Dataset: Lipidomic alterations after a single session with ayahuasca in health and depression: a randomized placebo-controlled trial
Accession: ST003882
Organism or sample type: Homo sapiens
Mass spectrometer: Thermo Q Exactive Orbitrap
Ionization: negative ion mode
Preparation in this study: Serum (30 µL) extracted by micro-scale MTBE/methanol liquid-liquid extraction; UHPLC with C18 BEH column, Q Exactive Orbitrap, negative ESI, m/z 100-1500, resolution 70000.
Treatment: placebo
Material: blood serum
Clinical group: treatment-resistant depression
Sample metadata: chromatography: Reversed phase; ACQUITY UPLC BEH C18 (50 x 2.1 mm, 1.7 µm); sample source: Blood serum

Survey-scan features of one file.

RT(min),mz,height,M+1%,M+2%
5.83,155.1077,7.7e4,-,-
5.84,131.0614,7.6e4,-,-
5.84,391.3158,7.5e4,-,-
5.84,332.8838,7.2e4,-,-
5.85,183.0047,9.7e4,-,-
5.85,447.2709,9.5e4,-,-
5.85,197.0821,7.5e4,-,-
5.86,689.5575,2.0e5,59,-
5.86,523.2563,9.4e4,-,-
5.86,192.1394,7.3e4,-,-
5.88,421.2993,1.5e5,-,-
5.88,279.9179,1.0e5,-,-
5.89,572.8048,1.2e5,-,-
5.89,457.9980,1.0e5,-,-
5.89,425.2761,8.0e4,-,-
5.90,470.2603,1.2e5,-,-
5.90,327.2539,7.7e4,-,-
5.90,818.5846,7.2e4,-,-
5.91,216.9886,1.4e5,-,-
5.91,229.0447,9.8e4,-,-
5.91,216.9154,8.8e4,-,-
5.91,189.0073,8.3e4,-,-
5.93,301.0776,7.4e4,-,-
5.94,316.9249,8.2e4,-,-
5.95,494.3412,8.0e4,-,-
5.96,111.0200,8.2e4,-,-
5.96,547.3112,7.6e4,-,-
5.99,234.9284,7.6e4,-,-
6.00,391.9082,4.8e5,-,-
6.00,415.3064,1.6e5,-,-
6.00,213.1135,8.6e4,-,-
6.00,255.9606,8.4e4,-,-
6.01,125.9001,1.0e5,-,-
6.02,375.2026,7.2e4,-,-
6.04,333.1554,8.3e4,-,-
6.05,216.9888,1.3e5,-,-
6.05,369.3010,1.0e5,-,-
6.05,270.2522,9.9e4,-,-
6.05,186.1136,9.2e4,-,-
6.05,457.9984,8.4e4,-,-
6.06,217.0139,3.4e5,-,-
6.06,291.0076,7.3e4,-,-
6.07,145.0870,9.1e4,-,-
6.07,123.0564,7.5e4,-,-
6.07,116.0798,7.3e4,-,-
6.09,279.9183,1.7e5,-,-
6.09,336.8938,1.0e5,-,-
6.09,259.1552,7.9e4,-,-
6.09,211.9315,7.3e4,-,-
6.10,229.1443,9.2e4,-,-
6.10,814.5603,8.0e4,-,-
6.10,428.9149,7.4e4,-,-
6.12,442.9797,1.1e5,-,-
6.12,347.8782,8.9e4,-,-
6.12,597.2176,7.7e4,-,-
6.13,309.2800,4.7e5,23,-
6.13,141.0113,2.2e5,-,-
6.13,839.5634,1.2e5,-,-
6.13,480.3095,1.1e5,-,-
6.13,173.0455,7.7e4,-,-
6.15,217.0869,1.3e5,-,-
6.15,285.2072,8.2e4,-,-
6.16,216.9201,1.0e5,-,-
6.16,241.1445,9.4e4,-,-
6.16,217.0200,7.2e4,-,-
6.17,130.0873,8.8e4,-,-
6.17,125.0432,8.1e4,-,-
6.18,141.0616,1.2e5,-,-
6.20,141.0117,2.5e5,-,-
6.20,131.0614,8.7e4,-,-
6.21,604.3619,1.4e5,-,-
6.21,217.0170,1.3e5,-,-
6.21,141.0245,1.1e5,-,-
6.21,344.9989,9.5e4,-,-
6.21,283.1917,7.2e4,-,-
6.22,218.9633,8.6e4,-,-
6.22,378.9853,8.2e4,-,-
6.22,221.8003,8.1e4,-,-
6.25,356.9772,9.6e4,-,-
6.26,189.9796,7.2e4,-,-
6.27,418.9130,8.2e4,-,-
6.27,169.0169,7.4e4,-,-
6.28,225.1133,9.2e4,-,-
6.28,469.3112,8.8e4,-,-
6.29,125.9001,9.6e4,-,-
6.29,239.0953,7.7e4,-,-
6.31,345.1916,7.6e4,-,-
6.32,433.9551,1.1e5,-,-
6.33,403.3066,2.5e5,-,-
6.33,236.9531,1.2e5,-,-
6.33,547.3112,8.9e4,-,-
6.33,301.1293,7.2e4,-,-
6.33,347.8782,7.1e4,-,-
6.34,431.2284,8.1e4,-,-
6.36,141.0116,2.0e5,-,-
6.36,194.9280,8.5e4,-,-
6.36,122.0248,7.2e4,-,-
6.37,141.0620,1.2e5,-,-
6.37,300.2626,7.2e4,-,-
6.37,286.9509,7.1e4,-,-
6.38,469.8852,1.1e5,-,-
6.39,424.8564,1.0e5,-,-
6.41,361.0120,1.1e5,-,-
6.41,290.9059,7.8e4,-,-
6.42,407.2652,9.6e4,-,-
6.42,127.0765,7.7e4,-,-
6.43,283.1916,7.4e4,-,-
6.43,285.2072,7.2e4,-,-
6.44,146.9597,1.3e5,-,-
6.44,140.9735,1.1e5,-,-
6.45,352.9487,7.6e4,-,-
6.47,229.1080,8.0e4,-,-
6.48,217.1080,9.6e4,-,-
6.49,234.9758,1.1e5,-,-
6.49,241.1808,1.0e5,-,-
6.49,371.1706,7.3e4,-,-
6.49,215.1652,7.2e4,-,-
6.50,141.0116,2.4e5,-,-
6.50,838.5610,2.3e5,-,-
6.50,216.9157,8.9e4,-,-
6.50,343.1761,8.6e4,-,-
6.52,125.9001,9.8e4,-,-
6.52,211.9313,7.9e4,-,-
6.52,428.9150,7.7e4,-,-
6.53,279.9181,2.0e5,-,-
6.54,423.3844,1.3e5,-,-
6.54,403.1973,8.1e4,-,-
6.54,127.8972,7.7e4,-,-
6.55,130.0873,7.6e4,-,-
6.55,153.0921,7.3e4,-,-
6.57,123.0564,8.5e4,-,-
6.58,580.3622,1.1e5,-,-
6.58,219.9991,9.1e4,-,-
6.58,183.0330,7.9e4,-,-
6.60,209.9690,3.9e5,-,-
6.60,216.9888,1.2e5,-,-
6.60,125.9000,9.9e4,-,-
6.60,597.2175,7.2e4,-,-
6.62,248.0799,1.2e5,-,-
6.62,336.8938,9.7e4,-,-
6.63,846.6163,8.0e4,-,-
6.63,226.1449,7.4e4,-,-
6.64,188.8976,1.8e5,-,-
6.65,336.9520,8.7e4,-,-
6.65,225.1495,8.7e4,-,-
6.65,131.0614,8.4e4,-,-
6.65,331.1763,7.5e4,-,-
6.65,129.0194,7.3e4,-,-
6.65,513.3022,7.2e4,-,-
6.66,141.0114,2.4e5,-,-
6.66,347.8783,7.5e4,-,-
6.66,157.9941,7.3e4,-,-
6.66,381.0328,7.1e4,-,-
6.68,141.0627,1.1e5,-,-
6.68,408.8698,9.6e4,-,-
6.68,194.9281,8.0e4,-,-
6.68,169.0170,7.2e4,-,-
6.69,311.2957,9.4e4,-,-
6.69,412.9504,7.6e4,-,-
6.69,213.0155,7.5e4,-,-
6.73,216.9889,1.4e5,-,-
6.73,352.9488,8.2e4,-,-
6.73,508.3569,7.8e4,-,-
6.73,111.0200,7.7e4,-,-
6.74,372.8655,9.4e4,-,-
6.74,125.0432,9.2e4,-,-
6.75,217.0891,1.3e5,-,-
6.75,165.0408,9.8e4,-,-
6.75,415.2338,7.5e4,-,-
6.76,161.0455,1.0e5,-,-
6.76,216.9160,9.7e4,-,-
6.76,257.2395,7.5e4,-,-
6.76,378.9852,7.3e4,-,-
6.78,229.1444,7.2e4,-,-
6.80,146.9720,1.1e5,-,-
6.80,597.2175,1.1e5,-,-
6.80,490.8730,9.4e4,-,-
6.80,375.1661,9.1e4,-,-
6.80,315.1814,7.4e4,-,-
6.84,242.1762,1.8e5,-,-
6.85,141.0115,2.1e5,-,-
6.86,364.9282,9.6e4,-,-
6.86,234.9286,7.3e4,-,-
6.87,387.2026,8.0e4,-,-
6.89,279.9181,2.1e5,-,-
6.89,146.9719,1.1e5,-,-
6.89,173.0455,9.1e4,-,-
6.89,237.9505,8.4e4,-,-
6.89,461.3490,7.2e4,-,-
6.89,407.2657,7.1e4,-,-
6.90,125.8999,1.0e5,-,-
6.90,183.0046,7.4e4,-,-
6.91,219.9992,8.0e4,-,-
6.91,123.0564,8.0e4,-,-
6.91,614.9844,7.7e4,-,-
6.94,141.0114,2.5e5,-,-
6.95,231.0874,7.2e4,-,-
6.96,327.2541,8.2e4,-,-
6.96,290.9059,7.3e4,-,-
6.97,522.2388,9.8e4,-,-
6.99,530.3015,1.3e5,-,-
6.99,223.7983,8.6e4,-,-
6.99,470.2604,7.4e4,-,-
7.00,637.3527,1.5e5,-,-
7.00,276.9314,7.7e4,-,-
7.00,718.3526,7.4e4,-,-
7.01,125.9000,1.1e5,-,-
7.02,540.3305,3.3e5,26,-
7.02,297.2799,1.9e5,-,-
7.02,217.0876,1.2e5,-,-
7.02,125.0432,9.9e4,-,-
7.02,216.9835,8.3e4,-,-
7.02,142.9098,8.2e4,-,-
7.02,257.2397,8.1e4,-,-
7.02,149.0607,7.4e4,-,-
7.04,465.2729,1.3e5,-,-
7.04,142.0121,1.1e5,-,-
7.04,117.0558,9.2e4,-,-
7.04,591.2794,7.5e4,-,-
7.05,480.3097,1.3e5,-,-
7.06,712.3358,1.3e5,-,-
7.06,186.1136,7.6e4,-,-
7.07,136.8630,9.2e4,-,-
7.10,393.2779,3.2e5,27,-
7.10,274.9622,8.9e4,-,-
7.10,219.9992,8.1e4,-,-
7.10,372.8656,7.8e4,-,-
7.11,279.9181,1.7e5,-,-
7.12,146.9720,1.1e5,-,-
7.12,403.3067,1.1e5,-,-
7.12,216.9887,1.1e5,-,-
7.12,301.0107,9.7e4,-,-
7.12,173.0455,7.5e4,-,-
7.12,251.1481,7.4e4,-,-
7.12,130.0873,7.4e4,-,-
7.12,157.9942,7.3e4,-,-
7.13,285.2073,8.3e4,-,-
7.16,424.8564,8.3e4,-,-
7.20,142.9097,8.9e4,-,-
7.20,253.1447,8.1e4,-,-
7.21,146.9595,1.1e5,-,-
7.22,255.1238,8.5e4,-,-
7.23,581.3654,2.8e5,-,-
7.23,141.0921,9.1e4,-,-
7.23,125.8999,8.5e4,-,-
7.23,183.0047,7.8e4,-,-
7.23,572.8048,7.4e4,-,-
7.25,234.9285,9.0e4,-,-
7.25,375.1660,7.2e4,-,-
7.26,141.0117,2.5e5,-,-
7.26,233.9786,8.5e4,-,-
7.26,209.0043,8.5e4,-,-
7.26,490.8732,7.2e4,-,-
7.27,279.9179,1.9e5,-,-
7.27,373.8975,1.7e5,-,-
7.27,251.1482,7.2e4,-,-
7.27,662.3651,7.2e4,-,-
7.28,172.1061,8.0e4,-,-
7.28,129.0194,7.2e4,-,-
7.28,394.9812,7.1e4,-,-
7.29,176.9810,7.7e4,-,-
7.32,385.9706,1.3e5,-,-
7.33,216.9889,1.0e5,-,-
7.33,301.1656,7.3e4,-,-
7.34,146.9719,1.1e5,-,-
7.34,255.9607,7.3e4,-,-
7.36,364.9281,7.6e4,-,-
7.36,336.9521,7.2e4,-,-
7.37,141.0614,1.4e5,-,-
7.37,469.3117,9.5e4,-,-
7.39,202.0295,1.8e5,-,-
7.39,393.9047,1.3e5,-,-
7.39,141.0246,1.0e5,-,-
7.41,407.2827,9.1e4,-,-
7.41,423.3843,7.7e4,-,-
7.42,435.8610,8.0e4,-,-
7.42,424.8562,7.6e4,-,-
7.42,369.3011,7.5e4,-,-
7.43,134.8651,1.8e5,-,-
7.43,375.1664,7.8e4,-,-
7.43,673.4315,7.2e4,-,-
7.43,270.2522,7.1e4,-,-
7.44,380.0326,4.3e5,25,-
7.44,513.3027,1.5e5,39,-
7.44,510.3288,1.3e5,-,-
7.44,532.9818,8.8e4,-,-
7.44,130.0873,8.3e4,-,-
7.44,659.5503,8.2e4,-,-
7.44,415.2338,7.5e4,-,-
7.46,140.9732,1.2e5,-,-
7.46,216.9198,1.1e5,-,-
7.46,299.1498,1.1e5,-,-
7.46,318.0368,9.8e4,-,-
7.46,111.0200,8.1e4,-,-
7.46,183.0045,7.6e4,-,-
7.46,267.2331,7.4e4,-,-
7.47,353.0136,4.6e5,24,39
7.47,491.2444,3.6e5,-,-
7.47,420.2969,3.5e5,-,-
7.47,591.2800,1.9e5,45,54
7.47,619.3002,1.9e5,-,-
7.47,125.9000,1.3e5,-,-
7.47,531.2838,1.1e5,-,-
7.47,301.1292,1.0e5,-,-
7.47,508.3567,7.8e4,-,-
7.47,286.9510,7.8e4,-,-
7.48,250.9815,4.2e5,-,-
7.48,252.9787,1.9e5,-,-
7.48,445.2578,1.2e5,-,-
7.48,431.0297,9.8e4,-,-
7.48,229.1079,8.0e4,-,-
7.48,382.0294,7.6e4,-,-
7.48,317.1971,7.4e4,-,-
7.48,104.3321,7.2e4,-,-
7.48,572.8045,7.1e4,-,-
7.49,400.3066,1.0e5,-,-
7.50,145.0870,9.5e4,-,-
7.50,418.9124,8.5e4,-,-
7.50,116.9286,7.7e4,-,-
7.52,430.8353,1.1e5,-,-
7.52,186.1136,7.8e4,-,-
7.52,470.2604,7.7e4,-,-
7.52,171.0663,7.2e4,-,-
7.54,225.1133,8.9e4,-,-
7.55,123.0564,8.2e4,-,-
7.55,224.9928,7.8e4,-,-
7.57,140.9719,1.4e5,-,-
7.57,190.8946,9.1e4,-,-
7.58,141.0118,2.5e5,-,-
7.58,197.9631,1.1e5,-,-
7.58,161.0455,9.9e4,-,-
7.59,146.9719,1.0e5,-,-
7.59,333.1556,7.7e4,-,-
7.59,219.9992,7.5e4,-,-
7.60,178.9632,1.1e5,-,-
7.60,387.2026,1.0e5,-,-
7.60,116.0798,7.7e4,-,-
7.60,211.9315,7.6e4,-,-
7.62,141.0117,2.1e5,-,-
7.62,216.9889,7.8e4,-,-
7.63,117.0558,8.6e4,-,-
7.63,687.5722,7.8e4,-,-
7.65,543.2298,7.9e4,-,-
7.67,141.0246,1.2e5,-,-
7.68,140.9128,1.0e5,-,-
7.68,218.9633,7.7e4,-,-
7.68,183.0047,7.4e4,-,-
7.71,433.9554,8.4e4,-,-
7.71,259.1188,7.3e4,-,-
7.73,465.2799,1.2e5,-,-
7.73,182.9886,1.0e5,-,-
7.74,141.0618,1.3e5,-,-
7.74,217.0887,9.7e4,-,-
7.74,465.5792,7.3e4,-,-
7.75,319.0340,7.8e4,-,-
7.75,356.9768,7.8e4,-,-
7.75,397.9311,7.5e4,-,-
7.75,375.2028,7.2e4,-,-
7.75,245.1031,7.2e4,-,-
7.75,286.9510,7.1e4,-,-
7.76,365.8887,1.0e5,-,-
7.76,431.2282,9.4e4,-,-
7.76,372.8655,8.8e4,-,-
7.76,301.0777,8.1e4,-,-
7.79,141.0112,2.3e5,-,-
7.79,467.2862,1.5e5,-,-
7.79,435.8608,7.8e4,-,-
7.80,125.9001,1.0e5,-,-
7.80,375.1661,1.0e5,-,-
7.80,805.4397,8.6e4,-,-
7.80,378.0587,7.9e4,-,-
7.83,838.5605,9.7e4,-,-
7.83,229.1079,8.1e4,-,-
7.83,139.0766,7.3e4,-,-
7.84,257.2395,1.0e5,-,-
7.84,512.8382,1.0e5,-,-
7.84,389.1819,8.3e4,-,-
7.85,246.9942,1.0e5,-,-
7.85,234.9286,7.9e4,-,-
7.85,568.2262,7.5e4,-,-
7.86,580.3624,1.8e5,-,-
7.86,161.0455,9.5e4,-,-
7.86,145.0869,8.6e4,-,-
7.88,202.0295,1.2e5,-,-
7.88,209.0043,9.4e4,-,-
7.88,343.1761,8.3e4,-,-
7.89,249.1497,8.6e4,-,-
7.90,381.0330,1.1e5,-,-
7.90,494.8273,1.0e5,-,-
7.90,155.1077,9.7e4,-,-
7.90,129.0194,9.0e4,-,-
7.91,868.6073,1.2e5,-,-
7.91,257.2395,1.1e5,-,-
7.91,318.9952,8.0e4,-,-
7.91,393.1712,7.8e4,-,-
7.94,168.0197,1.9e5,-,-
7.94,597.2560,9.2e4,-,-
7.94,175.0975,7.3e4,-,-
7.95,279.9178,1.5e5,-,-
7.95,173.0454,9.5e4,-,-
